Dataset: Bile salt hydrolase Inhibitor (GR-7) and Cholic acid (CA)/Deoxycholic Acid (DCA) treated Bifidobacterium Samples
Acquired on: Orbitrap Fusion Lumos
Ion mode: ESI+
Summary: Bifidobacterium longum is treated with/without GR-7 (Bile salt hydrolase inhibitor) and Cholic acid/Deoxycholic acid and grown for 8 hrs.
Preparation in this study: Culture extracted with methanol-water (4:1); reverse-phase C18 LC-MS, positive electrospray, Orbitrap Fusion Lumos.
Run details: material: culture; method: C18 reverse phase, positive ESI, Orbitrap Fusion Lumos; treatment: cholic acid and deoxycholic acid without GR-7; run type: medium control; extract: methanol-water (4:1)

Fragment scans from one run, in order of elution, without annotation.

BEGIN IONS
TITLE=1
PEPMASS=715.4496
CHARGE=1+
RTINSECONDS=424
715.454 999
229.156 367
277.168 341
136.088 265
487.306 188
164.083 169
439.295 150
249.173 144
183.150 61
211.146 60
95.061 32
109.077 32
147.056 27
234.126 27
204.151 26
86.097 24
414.282 22
459.311 20
390.252 19
END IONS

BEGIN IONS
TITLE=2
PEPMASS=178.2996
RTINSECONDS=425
58.970 999
75.026 937
103.951 910
69.907 894
END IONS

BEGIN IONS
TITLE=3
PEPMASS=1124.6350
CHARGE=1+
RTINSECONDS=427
1124.637 999
827.431 982
880.530 673
583.325 461
455.266 278
926.500 277
342.182 212
752.471 177
217.134 176
120.081 152
472.293 141
682.393 134
427.271 131
781.462 125
245.129 124
486.272 90
555.330 86
358.213 61
554.335 61
195.113 50
245.114 47
653.403 46
654.398 44
126.055 42
355.162 41
END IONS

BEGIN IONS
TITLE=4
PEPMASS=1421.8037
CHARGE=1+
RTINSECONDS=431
1421.805 999
926.499 605
583.325 205
1078.631 175
455.266 114
397.245 79
342.182 78
298.177 75
217.134 71
472.293 60
950.573 58
1025.568 55
427.271 52
245.129 47
555.330 42
197.129 41
496.314 37
169.134 37
486.272 37
296.197 34
428.215 34
199.108 32
157.975 29
END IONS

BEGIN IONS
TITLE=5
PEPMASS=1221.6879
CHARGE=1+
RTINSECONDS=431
926.500 999
880.530 680
583.325 400
455.266 241
342.182 186
217.134 174
120.081 162
752.471 138
472.293 133
1025.568 133
427.271 125
829.438 123
682.393 107
245.129 104
828.434 90
781.462 81
555.330 80
486.272 66
979.590 65
358.213 61
344.183 52
195.113 52
554.335 50
197.129 47
126.055 44
584.329 43
472.241 41
654.399 41
END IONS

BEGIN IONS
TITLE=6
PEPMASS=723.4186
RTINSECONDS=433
723.424 999
263.141 592
473.279 294
110.072 282
251.152 255
223.157 206
461.290 126
398.222 116
178.135 105
285.137 91
211.146 66
183.150 64
608.360 37
86.097 25
END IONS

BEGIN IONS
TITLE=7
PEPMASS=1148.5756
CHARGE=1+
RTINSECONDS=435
1148.576 999
1131.544 147
1059.557 138
1034.530 52
428.213 44
891.468 44
359.204 31
860.423 29
1049.551 28
456.219 25
1088.678 24
527.257 24
1081.699 24
919.171 24
528.330 23
552.512 23
446.406 22
334.864 21
153.121 19
143.146 16
113.871 14
END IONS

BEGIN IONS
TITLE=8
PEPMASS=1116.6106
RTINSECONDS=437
1116.614 999
610.358 57
988.554 52
1072.587 36
337.224 30
1099.590 26
854.478 24
605.351 23
124.066 22
492.263 22
365.220 21
344.182 21
845.495 20
944.530 20
183.150 20
124.070 18
478.304 17
393.195 16
211.144 15
894.567 14
593.329 13
401.495 13
650.941 13
581.845 12
168.017 12
136.076 10
157.942 10
106.873 8
END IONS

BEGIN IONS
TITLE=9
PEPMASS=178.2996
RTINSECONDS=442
150.066 999
101.088 908
64.998 902
121.856 816
66.942 776
END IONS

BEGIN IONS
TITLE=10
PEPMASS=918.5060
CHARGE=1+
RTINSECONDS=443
918.507 999
819.438 124
506.275 68
619.359 30
296.137 20
617.364 19
518.295 19
722.387 16
102.054 15
421.244 10
676.378 9
102.058 9
439.194 7
474.303 7
324.132 7
552.279 6
362.183 6
205.132 5
153.904 5
END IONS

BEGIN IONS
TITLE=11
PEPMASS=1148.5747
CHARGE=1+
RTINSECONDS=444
1148.577 999
1131.550 159
1059.564 136
1034.533 73
891.474 51
359.206 43
527.263 30
1033.549 21
603.328 14
681.338 13
527.298 13
1023.489 12
616.308 10
1087.560 10
357.190 8
599.280 8
860.426 8
1104.580 8
532.253 7
601.311 7
393.190 7
988.529 7
1043.563 7
525.280 7
484.253 7
373.222 6
END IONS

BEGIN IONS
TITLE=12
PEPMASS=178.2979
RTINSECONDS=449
60.981 999
125.977 843
82.888 785
80.986 720
127.081 691
END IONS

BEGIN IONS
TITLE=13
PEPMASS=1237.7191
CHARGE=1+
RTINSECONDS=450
1237.715 999
926.497 726
894.544 471
583.324 260
455.265 164
342.181 149
766.485 127
217.133 123
120.081 100
472.292 96
1025.564 96
245.128 95
427.270 79
486.271 60
555.329 56
795.475 56
696.407 49
344.182 43
358.213 39
195.113 31
454.230 30
667.418 30
END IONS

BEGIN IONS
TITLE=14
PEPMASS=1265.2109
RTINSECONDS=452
827.431 999
583.325 474
245.113 395
828.433 297
653.362 202
455.266 165
340.162 148
342.182 118
635.353 116
226.119 115
245.128 112
453.246 103
217.133 103
638.352 97
584.328 93
926.502 91
1032.609 85
427.271 85
472.292 82
636.339 76
120.081 74
355.162 69
555.331 61
682.394 59
834.472 56
183.149 55
933.540 54
620.340 49
END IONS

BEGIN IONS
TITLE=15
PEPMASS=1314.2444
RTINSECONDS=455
926.499 999
344.182 366
583.324 300
653.362 209
455.266 133
1025.566 122
227.103 107
340.162 92
453.246 86
342.182 85
635.351 82
120.081 75
638.352 75
226.119 74
427.271 64
217.134 63
229.118 60
199.108 60
454.230 59
245.129 57
620.343 55
636.336 53
472.293 53
933.543 51
472.240 51
1032.610 49
183.149 47
834.476 46
END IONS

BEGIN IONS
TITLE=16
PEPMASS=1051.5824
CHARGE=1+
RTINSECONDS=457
827.431 999
583.325 828
807.477 405
1051.580 289
455.266 283
342.181 190
217.133 135
472.293 125
120.080 122
427.271 108
245.128 84
555.330 74
486.272 66
225.159 59
679.420 53
197.165 41
373.173 40
END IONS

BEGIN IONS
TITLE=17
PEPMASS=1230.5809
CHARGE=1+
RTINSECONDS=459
1230.581 999
1141.570 125
1213.555 121
1116.540 54
973.479 50
359.205 26
1115.557 24
527.296 21
609.269 20
601.314 12
763.341 11
946.831 11
1165.500 11
654.674 11
222.942 10
577.143 10
257.141 9
280.004 9
153.853 8
195.905 8
156.194 8
END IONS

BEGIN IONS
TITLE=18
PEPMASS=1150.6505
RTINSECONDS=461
926.500 999
583.325 794
807.477 397
1150.649 302
455.266 275
342.181 171
472.293 125
427.271 124
120.081 114
217.134 108
555.331 101
245.129 88
472.240 64
344.182 63
486.272 59
454.230 48
195.113 48
197.165 47
909.474 46
225.160 45
679.418 42
END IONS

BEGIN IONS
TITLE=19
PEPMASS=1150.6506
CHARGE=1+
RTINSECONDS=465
926.497 999
583.324 930
807.476 452
1150.647 417
455.266 301
342.181 238
120.081 159
472.291 154
427.270 148
217.134 138
555.329 112
472.241 109
245.128 99
486.271 98
827.427 79
889.487 77
279.169 73
197.164 72
344.180 66
358.213 66
225.160 63
812.705 60
454.231 57
226.800 51
679.415 51
278.703 45
288.147 44
280.102 43
END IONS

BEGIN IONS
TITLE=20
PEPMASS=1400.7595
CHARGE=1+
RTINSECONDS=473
1400.762 999
383.230 100
627.352 78
229.155 71
1018.545 60
183.149 53
211.144 51
774.420 46
790.416 44
217.134 44
245.129 37
437.218 28
310.214 23
371.208 22
889.476 22
127.086 21
302.150 21
542.826 20
709.110 18
454.969 17
589.411 16
719.025 16
571.396 15
END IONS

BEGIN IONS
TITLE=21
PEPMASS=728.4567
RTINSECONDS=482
728.459 999
89.060 257
133.087 194
84.081 150
129.103 126
177.113 94
87.044 62
97.919 54
632.200 52
84.079 50
607.865 49
339.059 45
511.371 44
499.659 42
221.139 42
147.882 39
166.817 39
115.060 38
END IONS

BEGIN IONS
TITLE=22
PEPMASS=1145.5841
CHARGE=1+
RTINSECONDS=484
1145.583 999
1046.516 165
948.476 31
449.253 26
533.273 21
646.358 18
336.168 17
917.473 16
774.413 15
1000.509 15
684.036 13
971.357 12
494.273 12
264.954 11
236.975 11
178.203 10
209.249 10
190.968 9
148.948 8
119.109 7
END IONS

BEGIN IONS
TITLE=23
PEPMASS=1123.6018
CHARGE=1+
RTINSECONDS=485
539.286 999
652.370 978
295.165 694
583.324 473
392.218 468
344.182 264
314.186 234
511.291 192
780.431 134
472.240 133
342.181 111
455.265 107
227.102 95
454.228 88
427.270 80
120.081 68
245.130 60
472.293 57
568.298 57
601.499 52
926.504 52
769.428 51
847.661 48
566.369 47
358.212 46
217.134 46
454.105 43
END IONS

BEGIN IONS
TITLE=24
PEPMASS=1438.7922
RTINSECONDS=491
1438.772 999
1436.090 288
1432.940 183
129.102 144
425.460 144
476.805 132
160.127 122
END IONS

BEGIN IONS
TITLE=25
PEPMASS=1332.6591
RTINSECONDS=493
1313.088 999
758.624 641
577.775 625
1322.090 614
1326.001 597
837.707 585
348.822 549
342.013 506
129.102 494
136.914 350
END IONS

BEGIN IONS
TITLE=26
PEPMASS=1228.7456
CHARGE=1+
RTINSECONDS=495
1228.742 999
903.545 139
1030.609 120
592.324 108
705.406 84
564.329 72
342.182 70
455.264 68
790.460 64
1113.686 61
427.268 58
1214.798 45
217.134 44
542.853 42
1002.230 40
120.081 40
1062.980 40
223.260 39
245.128 38
292.076 35
144.148 35
160.029 34
204.158 32
169.876 30
END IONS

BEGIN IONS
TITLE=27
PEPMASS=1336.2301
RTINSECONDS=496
1336.212 999
1331.720 683
1334.424 421
1319.733 372
371.382 358
159.092 356
344.048 350
129.102 342
401.197 340
959.524 339
818.512 336
997.458 310
255.968 308
505.197 293
136.935 284
192.784 283
241.126 273
END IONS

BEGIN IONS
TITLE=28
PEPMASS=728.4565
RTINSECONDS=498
728.460 999
84.081 208
129.103 192
607.872 69
707.200 56
506.864 52
234.232 51
667.482 48
199.871 47
675.505 47
364.285 45
340.663 44
END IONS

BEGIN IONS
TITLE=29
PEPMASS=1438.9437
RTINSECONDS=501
1437.345 999
1436.521 969
1435.341 829
1434.123 741
1433.937 713
1432.183 590
1430.878 511
997.549 490
1113.087 487
895.806 475
419.046 474
129.102 471
519.122 436
211.803 399
499.043 397
494.922 384
331.833 366
163.833 357
211.142 354
139.888 292
129.131 265
END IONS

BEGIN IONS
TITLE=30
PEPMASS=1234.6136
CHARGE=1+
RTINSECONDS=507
1234.613 999
1217.589 196
1145.602 116
1120.568 68
977.513 63
359.206 45
1007.522 31
527.292 31
418.990 28
613.300 27
1221.958 26
513.520 24
511.304 24
518.883 23
300.873 23
289.774 22
444.038 22
218.853 21
137.177 20
132.825 18
125.872 14
END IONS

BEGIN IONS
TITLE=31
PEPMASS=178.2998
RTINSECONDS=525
109.126 999
END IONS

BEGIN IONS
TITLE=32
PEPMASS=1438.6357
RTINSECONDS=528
1438.620 999
1435.780 707
1425.019 684
1035.498 465
1295.543 463
1436.986 417
920.734 411
879.607 404
1137.015 395
834.152 395
1436.552 393
248.230 375
555.216 371
715.377 364
449.672 344
236.854 341
344.347 337
391.420 329
159.895 249
144.847 233
END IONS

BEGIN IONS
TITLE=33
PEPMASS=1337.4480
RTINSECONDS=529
552.867 999
664.215 998
1309.646 923
789.142 903
311.323 891
617.122 853
203.859 774
286.111 740
124.106 526
END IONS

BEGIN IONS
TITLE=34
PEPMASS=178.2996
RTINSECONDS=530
155.097 999
53.915 955
END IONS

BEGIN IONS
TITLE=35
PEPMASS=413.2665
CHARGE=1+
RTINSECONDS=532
413.266 999
347.284 36
99.045 32
150.061 31
153.158 30
END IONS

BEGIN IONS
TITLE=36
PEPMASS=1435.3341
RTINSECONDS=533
1433.734 999
1415.547 885
1431.394 740
961.093 696
1276.970 655
290.354 591
228.007 552
319.759 542
226.169 524
477.504 513
217.989 511
254.748 510
400.474 509
156.930 484
243.983 475
232.957 474
END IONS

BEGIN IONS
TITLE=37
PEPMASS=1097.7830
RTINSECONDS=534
466.678 999
198.079 670
952.121 645
181.044 628
221.845 596
161.148 570
147.015 463
127.992 456
111.950 448
110.903 413
END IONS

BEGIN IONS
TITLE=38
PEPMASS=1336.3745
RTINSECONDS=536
1334.726 999
1332.077 633
1334.067 435
1167.977 395
337.391 319
200.866 318
178.165 258
181.098 245
153.941 239
178.215 232
136.075 219
END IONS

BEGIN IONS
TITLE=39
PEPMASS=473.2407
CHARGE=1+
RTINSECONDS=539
80.948 999
473.240 839
437.264 739
415.282 50
END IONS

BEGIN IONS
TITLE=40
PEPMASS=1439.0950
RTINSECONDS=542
1437.477 999
1318.346 791
1399.690 696
1433.964 689
232.163 577
497.424 565
328.663 553
190.891 469
177.977 426
END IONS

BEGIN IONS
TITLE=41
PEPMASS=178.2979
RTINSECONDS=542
116.108 999
67.080 795
54.928 751
51.912 728
160.802 713
50.987 660
END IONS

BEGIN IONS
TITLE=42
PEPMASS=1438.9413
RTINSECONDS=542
1437.396 999
1429.013 623
1430.630 609
1428.759 525
1427.977 515
1051.408 501
1392.307 445
798.569 418
801.043 418
625.469 416
291.017 407
657.370 402
438.721 400
961.877 393
375.940 381
501.710 380
193.079 371
196.087 354
129.102 353
152.928 338
END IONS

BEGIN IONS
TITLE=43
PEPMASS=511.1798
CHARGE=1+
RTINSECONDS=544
230.063 999
511.180 922
282.124 821
229.056 593
358.090 186
228.048 173
485.253 150
147.912 141
70.979 141
290.044 135
176.001 127
297.749 117
END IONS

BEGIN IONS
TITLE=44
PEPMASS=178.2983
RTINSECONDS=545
138.016 999
152.187 968
95.933 890
53.984 889
56.963 820
END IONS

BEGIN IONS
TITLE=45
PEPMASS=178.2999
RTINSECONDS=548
178.297 999
135.513 59
139.237 58
103.860 57
77.780 56
136.592 54
END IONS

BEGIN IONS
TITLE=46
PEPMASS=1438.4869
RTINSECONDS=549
1264.873 999
1428.011 845
637.477 643
1435.259 618
935.700 612
462.469 606
1075.857 606
472.219 598
266.041 573
178.207 556
178.197 551
442.669 540
178.927 504
END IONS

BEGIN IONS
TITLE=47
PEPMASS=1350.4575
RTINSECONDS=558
1347.872 999
585.963 977
1347.462 862
921.211 839
293.282 706
END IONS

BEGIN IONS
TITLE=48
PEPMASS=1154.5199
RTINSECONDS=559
1037.331 999
1028.953 460
686.800 382
917.831 350
381.084 347
303.221 331
260.754 323
330.277 323
304.328 307
295.094 286
132.891 268
153.141 252
188.013 251
118.093 236
128.827 233
END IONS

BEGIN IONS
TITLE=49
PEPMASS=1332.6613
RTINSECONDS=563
1324.653 999
1330.380 768
1320.137 542
458.548 541
776.612 510
767.287 504
762.284 503
438.486 494
1192.225 493
217.802 421
END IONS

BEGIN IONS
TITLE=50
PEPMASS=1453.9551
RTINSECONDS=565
1373.476 999
1439.320 481
745.338 410
841.023 389
415.812 376
320.367 373
361.417 372
369.134 367
1445.183 364
368.656 357
375.031 337
447.915 321
167.946 277
137.024 270
END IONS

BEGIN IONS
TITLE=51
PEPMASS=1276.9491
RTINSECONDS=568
1209.227 999
1227.195 529
1036.417 455
1133.864 454
214.253 378
205.241 365
331.159 364
242.750 363
445.236 346
267.732 343
178.090 338
164.872 288
122.157 272
151.163 263
152.833 262
END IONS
